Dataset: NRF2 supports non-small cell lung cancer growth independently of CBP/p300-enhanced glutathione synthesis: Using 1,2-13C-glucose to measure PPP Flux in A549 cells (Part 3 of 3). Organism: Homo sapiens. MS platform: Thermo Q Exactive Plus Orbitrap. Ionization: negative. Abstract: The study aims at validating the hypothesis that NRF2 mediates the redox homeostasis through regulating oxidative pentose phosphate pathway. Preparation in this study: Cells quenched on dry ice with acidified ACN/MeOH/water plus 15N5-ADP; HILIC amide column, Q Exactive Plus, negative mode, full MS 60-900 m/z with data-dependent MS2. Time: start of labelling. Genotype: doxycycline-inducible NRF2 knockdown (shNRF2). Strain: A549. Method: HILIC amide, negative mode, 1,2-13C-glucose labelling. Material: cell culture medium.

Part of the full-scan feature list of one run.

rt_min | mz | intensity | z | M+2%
4.94 | 142.015 | 3.6e5 | - | -
4.94 | 125.899 | 2.4e5 | - | -
4.95 | 115.039 | 5.3e5 | - | -
4.95 | 117.927 | 9.7e5 | - | -
4.95 | 310.902 | 2.3e5 | - | -
4.95 | 196.909 | 1.0e5 | - | -
4.95 | 249.099 | 9.1e4 | - | -
4.95 | 155.063 | 8.0e4 | - | -
4.95 | 141.070 | 7.6e4 | - | -
4.96 | 123.901 | 8.5e5 | - | -
4.96 | 116.933 | 5.1e5 | - | -
4.96 | 125.899 | 2.9e5 | - | -
4.96 | 314.930 | 2.9e5 | - | -
4.96 | 174.992 | 1.8e5 | - | -
4.96 | 248.986 | 1.2e5 | - | -
4.96 | 228.370 | 8.3e4 | - | -
4.97 | 371.393 | 8.2e4 | - | -
4.97 | 117.927 | 1.0e6 | - | -
4.98 | 248.846 | 9.3e4 | - | -
5.00 | 125.899 | 3.1e5 | - | -
5.01 | 116.933 | 5.0e5 | - | -
5.01 | 518.418 | 9.0e4 | 3 | -
5.01 | 117.927 | 9.4e5 | - | -
5.01 | 383.317 | 3.0e5 | - | -
5.02 | 378.564 | 7.6e4 | 2 | -
5.02 | 176.842 | 7.5e4 | - | -
5.03 | 303.013 | 1.4e5 | - | -
5.03 | 372.068 | 7.8e4 | - | -
5.03 | 389.063 | 1.5e5 | - | -
5.04 | 123.901 | 8.1e5 | - | -
5.04 | 116.933 | 4.7e5 | - | -
5.04 | 130.956 | 1.0e5 | - | -
5.05 | 125.899 | 3.4e5 | - | -
5.05 | 383.818 | 9.5e4 | - | -
5.05 | 121.040 | 8.0e4 | - | -
5.05 | 117.927 | 9.5e5 | - | -
5.05 | 155.063 | 8.9e4 | - | -
5.05 | 249.099 | 8.7e4 | - | -
5.05 | 371.393 | 7.7e4 | - | -
5.06 | 388.562 | 1.5e5 | - | -
5.06 | 391.717 | 1.1e5 | 3 | -
5.06 | 155.005 | 1.6e5 | - | -
5.07 | 99.924 | 1.1e5 | - | -
5.07 | 158.988 | 8.1e4 | - | -
5.08 | 116.933 | 5.1e5 | - | -
5.08 | 407.081 | 8.5e4 | - | -
5.08 | 248.846 | 8.7e4 | - | -
5.08 | 392.908 | 8.2e4 | - | -
5.08 | 137.985 | 7.6e4 | - | -
5.09 | 354.086 | 9.7e4 | - | -
5.09 | 271.547 | 9.5e4 | - | -
5.09 | 307.957 | 7.6e4 | - | -
5.10 | 310.648 | 1.2e5 | - | -
5.10 | 116.933 | 5.3e5 | - | -
5.10 | 216.992 | 7.5e4 | - | -
5.11 | 511.090 | 2.2e5 | - | -
5.11 | 295.920 | 1.2e5 | - | -
5.11 | 237.030 | 1.1e5 | - | -
5.11 | 125.899 | 3.0e5 | - | -
5.11 | 250.981 | 2.3e5 | - | -
5.12 | 120.021 | 3.0e5 | - | -
5.12 | 511.425 | 2.5e5 | - | -
5.13 | 248.986 | 1.1e5 | - | -
5.13 | 137.026 | 8.9e4 | - | -
5.13 | 394.057 | 8.7e4 | - | -
5.13 | 148.906 | 8.3e4 | - | -
5.13 | 518.752 | 7.6e4 | - | -
5.14 | 234.921 | 8.3e4 | - | -
5.14 | 117.927 | 9.3e5 | - | -
5.14 | 325.184 | 1.5e5 | - | -
5.14 | 382.820 | 9.8e4 | - | -
5.14 | 310.848 | 9.1e4 | - | -
5.15 | 208.934 | 1.1e6 | - | -
5.15 | 383.066 | 3.8e5 | - | -
5.15 | 154.938 | 8.6e4 | - | -
5.15 | 76.969 | 1.1e5 | - | -
5.16 | 95.951 | 4.1e5 | - | -
5.16 | 388.812 | 1.8e5 | - | -
5.17 | 117.927 | 8.8e5 | - | -
5.17 | 123.901 | 8.4e5 | - | -
5.17 | 288.291 | 1.0e5 | - | -
5.18 | 198.983 | 8.9e4 | - | -
5.18 | 313.931 | 1.2e6 | - | -
5.18 | 154.946 | 8.8e5 | - | -
5.19 | 116.933 | 5.2e5 | - | -
5.19 | 389.063 | 8.5e4 | - | -
5.19 | 200.023 | 1.3e5 | - | -
5.20 | 511.759 | 1.6e5 | - | -
5.20 | 279.000 | 1.2e5 | - | -
5.20 | 297.153 | 8.7e4 | - | -
5.20 | 94.979 | 1.1e6 | - | -
5.21 | 370.869 | 7.6e4 | - | -
5.21 | 60.031 | 1.8e5 | - | -
5.22 | 135.944 | 5.0e5 | - | -
5.22 | 248.960 | 1.0e5 | - | -
5.22 | 136.990 | 4.2e5 | - | -
5.22 | 98.023 | 1.9e5 | - | -
5.22 | 249.100 | 8.4e4 | - | -
5.22 | 155.063 | 8.4e4 | - | -
5.23 | 123.901 | 7.8e5 | - | -
5.23 | 210.931 | 4.8e5 | - | -
5.23 | 60.019 | 2.4e5 | - | -
5.23 | 130.930 | 7.6e4 | - | -
5.24 | 252.978 | 1.1e5 | - | -
5.24 | 383.818 | 9.0e4 | - | -
5.25 | 173.003 | 1.8e5 | - | -
5.25 | 255.196 | 7.6e4 | - | -
5.25 | 117.927 | 8.8e5 | - | -
5.25 | 155.007 | 1.0e5 | - | -
5.26 | 383.568 | 1.7e5 | - | -
5.26 | 141.021 | 7.9e4 | - | -
5.26 | 378.065 | 7.9e4 | - | -
5.27 | 120.021 | 2.0e5 | - | -
5.27 | 248.846 | 8.3e4 | - | -
5.27 | 278.000 | 9.8e5 | - | -
5.27 | 123.901 | 7.9e5 | - | -
5.27 | 248.963 | 7.9e4 | - | -
5.28 | 209.934 | 1.5e5 | - | -
5.29 | 78.958 | 3.9e5 | - | -
5.29 | 125.899 | 2.9e5 | - | -
5.29 | 222.968 | 9.9e4 | - | -
5.30 | 112.954 | 3.9e5 | - | -
5.31 | 120.021 | 2.4e5 | - | -
5.31 | 137.026 | 7.7e4 | - | -
5.32 | 117.927 | 8.8e5 | - | -
5.32 | 123.901 | 8.1e5 | - | -
5.32 | 126.055 | 8.6e4 | - | -
5.33 | 125.899 | 2.8e5 | - | -
5.33 | 248.963 | 7.4e4 | - | -
5.33 | 355.978 | 2.4e5 | - | -
5.33 | 391.908 | 2.2e5 | - | -
5.34 | 116.933 | 5.4e5 | - | -
5.34 | 248.960 | 9.8e4 | - | -
5.34 | 249.100 | 7.7e4 | - | -
5.35 | 155.063 | 8.0e4 | - | -
5.35 | 62.984 | 1.2e5 | - | -
5.35 | 169.877 | 2.0e5 | - | -
5.36 | 388.562 | 1.3e5 | - | -
5.36 | 248.987 | 1.0e5 | - | -
5.37 | 105.988 | 8.2e4 | - | -
5.38 | 224.877 | 1.1e5 | - | -
5.39 | 129.055 | 3.6e5 | - | -
5.39 | 137.939 | 2.0e5 | - | -
5.40 | 220.971 | 1.6e5 | - | -
5.40 | 288.040 | 1.0e5 | - | -
5.40 | 116.933 | 5.2e5 | - | -
5.40 | 112.954 | 3.6e5 | - | -
5.40 | 125.899 | 2.8e5 | - | -
5.40 | 155.064 | 8.1e4 | - | -
5.41 | 120.021 | 1.9e5 | - | -
5.41 | 217.013 | 1.3e5 | - | -
5.42 | 117.927 | 7.5e5 | - | -
5.42 | 125.899 | 2.7e5 | - | -
5.43 | 120.021 | 1.5e5 | - | -
5.44 | 60.019 | 2.3e5 | - | -
5.45 | 237.950 | 2.2e5 | - | -
5.45 | 211.931 | 7.9e4 | - | -
5.45 | 137.026 | 7.9e4 | - | -
5.45 | 248.846 | 7.6e4 | - | -
5.46 | 125.899 | 2.8e5 | - | -
5.46 | 388.562 | 1.3e5 | 2 | -
5.46 | 161.913 | 8.8e4 | - | -
5.47 | 211.170 | 9.4e4 | - | -
5.47 | 120.021 | 1.6e5 | - | -
5.48 | 123.901 | 8.4e5 | - | -
5.48 | 355.081 | 7.7e4 | - | -
5.50 | 123.901 | 7.9e5 | - | -
5.50 | 60.019 | 2.4e5 | - | -
5.50 | 315.928 | 1.5e5 | - | -
5.50 | 369.097 | 1.3e5 | - | -
5.50 | 125.899 | 3.2e5 | - | -
5.50 | 327.086 | 1.4e5 | - | -
5.50 | 120.021 | 1.4e5 | - | -
5.51 | 116.933 | 4.7e5 | - | -
5.52 | 60.014 | 1.1e5 | - | -
5.54 | 248.987 | 9.9e4 | - | -
5.54 | 155.007 | 9.9e4 | - | -
5.54 | 155.063 | 8.5e4 | - | -
5.54 | 91.029 | 3.1e5 | - | -
5.55 | 117.927 | 7.9e5 | - | -
5.55 | 125.899 | 3.1e5 | - | -
5.56 | 123.901 | 7.7e5 | - | -
5.57 | 456.995 | 1.1e5 | - | -
5.57 | 248.984 | 7.4e4 | - | -
5.59 | 117.927 | 7.3e5 | - | -
5.59 | 125.899 | 2.6e5 | - | -
5.59 | 116.933 | 5.3e5 | - | -
5.60 | 94.979 | 1.0e6 | - | -
5.60 | 117.927 | 7.3e5 | - | -
5.60 | 155.063 | 8.5e4 | - | -
5.60 | 288.291 | 7.9e4 | - | -
5.61 | 279.997 | 8.5e4 | - | -
5.63 | 123.901 | 8.0e5 | - | -
5.63 | 155.005 | 2.0e5 | - | -
5.63 | 116.930 | 9.0e4 | - | -
5.64 | 120.021 | 1.0e5 | - | -
5.64 | 325.967 | 1.0e5 | - | -
5.64 | 125.899 | 3.1e5 | - | -
5.64 | 248.960 | 8.0e4 | - | -
5.64 | 173.081 | 7.7e4 | - | -
5.66 | 61.020 | 1.9e5 | - | -
5.67 | 154.938 | 8.7e4 | - | -
5.71 | 155.063 | 8.2e4 | - | -
5.72 | 61.020 | 1.3e5 | - | -
5.74 | 65.013 | 1.0e6 | - | -
5.74 | 116.933 | 5.0e5 | - | -
5.74 | 61.971 | 2.4e5 | - | -
5.75 | 117.927 | 5.0e5 | - | -
5.75 | 248.990 | 8.6e4 | - | -
5.77 | 125.899 | 2.9e5 | - | -
5.78 | 123.901 | 7.8e5 | - | -
5.78 | 425.123 | 2.6e5 | 1 | -
5.78 | 60.019 | 2.0e5 | - | -
5.78 | 309.171 | 7.8e4 | - | -
5.79 | 248.987 | 7.7e4 | - | -
5.79 | 496.161 | 7.6e4 | - | -
5.81 | 398.124 | 4.1e5 | - | -
5.81 | 469.161 | 1.2e5 | - | -
5.81 | 226.985 | 7.6e4 | - | -
5.82 | 155.063 | 8.7e4 | - | -
5.82 | 125.899 | 3.7e5 | - | -
5.83 | 123.901 | 9.0e5 | - | -
5.84 | 127.896 | 1.5e5 | - | -
5.85 | 123.901 | 8.0e5 | - | -
5.85 | 224.989 | 3.0e5 | - | -
5.86 | 186.076 | 1.4e5 | - | -
5.86 | 327.003 | 8.0e4 | 1 | -
5.87 | 267.054 | 1.1e5 | - | -
5.87 | 155.008 | 8.8e4 | - | -
5.89 | 123.901 | 8.7e5 | - | -
5.89 | 154.995 | 7.8e4 | - | -
5.90 | 173.104 | 1.6e5 | - | -
5.93 | 125.899 | 3.0e5 | - | -
5.94 | 169.877 | 1.5e5 | - | -
5.94 | 217.011 | 1.2e5 | - | -
5.96 | 96.968 | 1.7e6 | - | -
5.96 | 94.979 | 1.1e6 | 1 | -
5.96 | 117.927 | 5.8e5 | - | -
5.96 | 116.933 | 4.9e5 | - | -
5.96 | 116.929 | 7.8e4 | - | -
5.97 | 155.063 | 9.0e4 | - | -
5.99 | 96.968 | 1.6e6 | - | -
5.99 | 115.039 | 5.2e5 | 1 | -
6.00 | 116.933 | 5.1e5 | - | -
6.00 | 61.971 | 2.5e5 | - | -
6.01 | 388.562 | 8.3e4 | - | -
6.02 | 117.927 | 7.9e5 | - | -
6.05 | 117.927 | 7.6e5 | - | -
6.05 | 123.901 | 6.6e5 | - | -
6.06 | 125.899 | 2.2e5 | - | -
6.06 | 374.992 | 2.8e5 | - | -
6.06 | 383.317 | 1.6e5 | - | -
6.07 | 94.979 | 1.1e6 | - | -
6.07 | 112.954 | 3.5e5 | - | -
6.07 | 154.994 | 1.2e5 | - | -
6.07 | 155.063 | 9.2e4 | - | -
6.09 | 125.899 | 2.2e5 | - | -
6.09 | 96.968 | 1.6e6 | - | -
6.09 | 243.033 | 1.1e5 | - | -
6.10 | 511.090 | 8.8e4 | - | -
6.10 | 164.011 | 2.8e5 | - | -
6.10 | 224.877 | 1.1e5 | - | -
6.10 | 154.938 | 9.3e4 | - | -
6.10 | 483.838 | 9.1e4 | - | -
6.11 | 377.731 | 1.0e5 | - | -
6.11 | 95.951 | 3.8e5 | - | -
6.12 | 116.933 | 4.6e5 | - | -
6.12 | 146.907 | 1.0e5 | - | -
6.13 | 125.899 | 2.6e5 | - | -
6.13 | 117.927 | 8.0e5 | - | -
6.13 | 62.003 | 2.5e5 | - | -
6.13 | 155.063 | 8.8e4 | - | -
6.14 | 120.021 | 9.1e4 | - | -
6.16 | 61.019 | 1.4e5 | - | -
6.16 | 155.007 | 9.4e4 | - | -
6.17 | 116.933 | 4.5e5 | - | -
6.17 | 117.927 | 7.7e5 | - | -
6.17 | 60.001 | 1.6e5 | - | -
6.17 | 243.033 | 1.3e5 | - | -
6.17 | 377.062 | 2.7e5 | - | -
6.18 | 154.938 | 9.2e4 | - | -
6.19 | 96.968 | 1.7e6 | - | -
6.19 | 328.046 | 9.3e4 | - | -
6.20 | 125.899 | 2.2e5 | - | -
6.20 | 383.066 | 1.5e5 | - | -
6.21 | 61.019 | 1.3e5 | - | -
6.22 | 135.944 | 7.1e5 | - | -
6.22 | 365.556 | 1.1e5 | - | -
6.22 | 155.063 | 9.0e4 | - | -
6.22 | 154.995 | 1.0e5 | - | -
6.23 | 123.901 | 6.2e5 | - | -
6.23 | 118.926 | 2.4e5 | - | -
6.24 | 125.899 | 2.2e5 | - | -
6.24 | 116.933 | 4.4e5 | - | -
6.26 | 116.933 | 4.2e5 | - | -
6.26 | 282.545 | 1.1e5 | - | -
6.27 | 61.019 | 1.6e5 | - | -
6.27 | 96.968 | 1.5e6 | - | -
6.28 | 125.899 | 2.0e5 | - | -
6.29 | 96.968 | 1.6e6 | - | -
6.29 | 125.899 | 1.8e5 | - | -
6.29 | 377.396 | 1.7e5 | - | -
6.30 | 120.021 | 1.4e5 | - | -
6.30 | 137.026 | 8.4e4 | - | -
6.30 | 123.901 | 6.1e5 | - | -
6.30 | 116.933 | 4.2e5 | - | -
6.30 | 61.971 | 2.6e5 | - | -
6.31 | 61.989 | 1.5e5 | - | -
6.31 | 365.054 | 2.3e5 | - | -
6.32 | 125.899 | 2.4e5 | - | -
6.32 | 384.389 | 8.2e4 | - | -
6.33 | 155.063 | 8.6e4 | - | -
6.34 | 96.968 | 1.5e6 | - | -
6.34 | 117.927 | 8.4e5 | - | -
6.34 | 123.901 | 5.9e5 | - | -
6.34 | 116.933 | 4.2e5 | - | -
6.34 | 243.033 | 1.6e5 | - | -
6.35 | 94.979 | 1.2e6 | - | -
6.35 | 76.969 | 1.1e5 | - | -
6.37 | 94.979 | 1.1e6 | - | -
6.37 | 116.933 | 4.1e5 | - | -
6.37 | 125.899 | 2.0e5 | - | -
6.37 | 62.984 | 1.0e5 | - | -
6.37 | 137.026 | 8.5e4 | - | -
6.39 | 117.927 | 7.8e5 | - | -
6.40 | 125.899 | 2.2e5 | - | -
6.40 | 279.000 | 1.4e5 | - | -
6.43 | 96.968 | 1.5e6 | - | -
6.43 | 129.055 | 3.6e5 | - | -
6.43 | 154.940 | 7.7e4 | - | -
6.44 | 117.927 | 7.9e5 | - | -
6.44 | 125.899 | 1.9e5 | - | -
6.44 | 155.063 | 9.7e4 | - | -
6.47 | 96.968 | 1.5e6 | - | -
6.47 | 125.899 | 1.7e5 | - | -
6.48 | 117.927 | 7.7e5 | - | -
6.48 | 61.971 | 2.5e5 | - | -
6.48 | 154.938 | 8.8e4 | - | -
6.49 | 96.968 | 1.4e6 | - | -
6.49 | 116.933 | 4.0e5 | - | -
6.49 | 76.969 | 1.0e5 | - | -
6.49 | 282.545 | 9.5e4 | - | -
6.50 | 410.083 | 8.4e4 | - | -
6.50 | 384.724 | 7.6e4 | - | -
6.50 | 96.968 | 1.5e6 | - | -
6.51 | 155.063 | 9.5e4 | - | -
6.52 | 142.016 | 1.2e5 | - | -
6.52 | 155.007 | 9.8e4 | - | -
6.54 | 125.899 | 2.0e5 | - | -
6.54 | 217.011 | 1.4e5 | - | -
6.55 | 96.968 | 1.6e6 | - | -
6.55 | 123.901 | 5.3e5 | - | -
6.55 | 60.019 | 2.2e5 | - | -
6.56 | 116.933 | 3.7e5 | - | -
6.57 | 117.927 | 8.7e5 | - | -
6.58 | 76.969 | 1.0e5 | - | -
6.58 | 164.512 | 8.1e4 | - | -
6.58 | 60.001 | 1.6e5 | - | -
6.58 | 154.938 | 9.8e4 | - | -
6.58 | 125.899 | 1.9e5 | - | -
6.59 | 60.019 | 2.4e5 | - | -
6.61 | 116.933 | 3.9e5 | - | -
6.61 | 217.011 | 1.2e5 | - | -
6.61 | 155.063 | 9.9e4 | - | -
6.61 | 60.017 | 9.5e4 | - | -
6.61 | 60.019 | 2.0e5 | - | -
6.63 | 116.933 | 3.7e5 | - | -
6.63 | 60.019 | 2.1e5 | - | -
6.63 | 117.927 | 8.5e5 | - | -
6.65 | 96.968 | 1.4e6 | - | -
6.65 | 125.899 | 2.1e5 | - | -
6.66 | 155.007 | 1.1e5 | - | -
6.67 | 117.927 | 8.1e5 | - | -
6.67 | 217.011 | 1.1e5 | - | -
6.67 | 116.933 | 3.6e5 | - | -
6.67 | 125.899 | 1.9e5 | - | -
6.68 | 154.938 | 9.5e4 | - | -
6.68 | 137.026 | 7.8e4 | - | -
6.69 | 125.899 | 1.5e5 | - | -
6.69 | 89.023 | 2.8e5 | - | -
6.71 | 125.899 | 1.7e5 | - | -
6.71 | 134.046 | 5.6e5 | - | -
6.72 | 76.969 | 1.1e5 | - | -
6.73 | 155.063 | 1.0e5 | - | -
6.74 | 94.979 | 1.2e6 | - | -
6.74 | 60.019 | 2.0e5 | - | -
6.75 | 116.933 | 3.4e5 | - | -
6.75 | 125.899 | 1.6e5 | - | -
6.75 | 60.001 | 1.3e5 | - | -
6.75 | 154.940 | 9.5e4 | - | -
6.76 | 155.004 | 2.2e5 | - | -
6.77 | 125.899 | 1.6e5 | - | -
6.77 | 76.969 | 1.1e5 | - | -
6.80 | 154.938 | 1.0e5 | - | -
6.80 | 172.949 | 7.7e4 | - | -
6.82 | 94.979 | 1.2e6 | - | -
6.82 | 135.944 | 7.4e5 | - | -
6.82 | 125.899 | 1.9e5 | - | -
6.82 | 117.927 | 8.1e5 | - | -
6.82 | 116.933 | 3.6e5 | - | -
